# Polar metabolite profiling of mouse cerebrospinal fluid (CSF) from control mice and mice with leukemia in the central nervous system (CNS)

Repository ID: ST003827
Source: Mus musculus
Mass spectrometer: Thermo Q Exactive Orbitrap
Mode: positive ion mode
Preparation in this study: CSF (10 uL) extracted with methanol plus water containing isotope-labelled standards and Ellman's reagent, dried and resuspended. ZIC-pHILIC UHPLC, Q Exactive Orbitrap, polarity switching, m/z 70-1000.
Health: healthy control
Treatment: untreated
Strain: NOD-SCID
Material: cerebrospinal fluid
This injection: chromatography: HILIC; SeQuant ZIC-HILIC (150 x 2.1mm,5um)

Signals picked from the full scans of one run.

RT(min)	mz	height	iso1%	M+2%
8.07	298.091	2.8e5	-	-
8.10	230.149	1.6e6	-	-
8.10	339.139	8.7e5	-	-
8.10	317.170	8.2e5	-	-
8.10	406.133	6.3e5	-	-
8.10	340.123	4.6e5	-	-
8.10	279.100	4.3e5	-	-
8.10	144.138	4.1e5	-	-
8.10	147.029	3.9e5	-	-
8.10	316.063	3.3e5	-	-
8.10	396.149	3.1e5	-	-
8.10	366.138	2.8e5	-	-
8.10	276.195	2.5e5	-	-
8.10	402.101	2.4e5	-	-
8.13	288.191	9.9e5	-	-
8.13	194.065	5.7e5	-	-
8.13	249.079	3.8e5	-	-
8.13	318.128	3.5e5	-	-
8.13	278.123	3.4e5	-	-
8.13	320.144	3.0e5	-	-
8.15	265.111	2.3e6	16	19
8.15	104.110	2.1e6	-	-
8.15	104.110	2.0e6	-	-
8.15	329.060	1.2e6	-	-
8.15	104.135	8.9e5	-	-
8.15	158.092	7.7e5	-	-
8.15	258.108	7.4e5	-	-
8.15	123.040	6.3e5	-	-
8.15	164.067	4.2e5	-	-
8.15	104.116	4.1e5	-	-
8.15	157.133	3.5e5	-	-
8.15	436.144	2.9e5	-	-
8.15	331.064	2.8e5	-	-
8.18	408.178	9.8e5	-	-
8.18	398.129	9.1e5	-	-
8.18	389.118	8.4e5	-	-
8.18	262.128	8.1e5	-	-
8.18	194.056	7.4e5	-	-
8.18	302.170	5.4e5	-	-
8.18	378.222	4.0e5	-	-
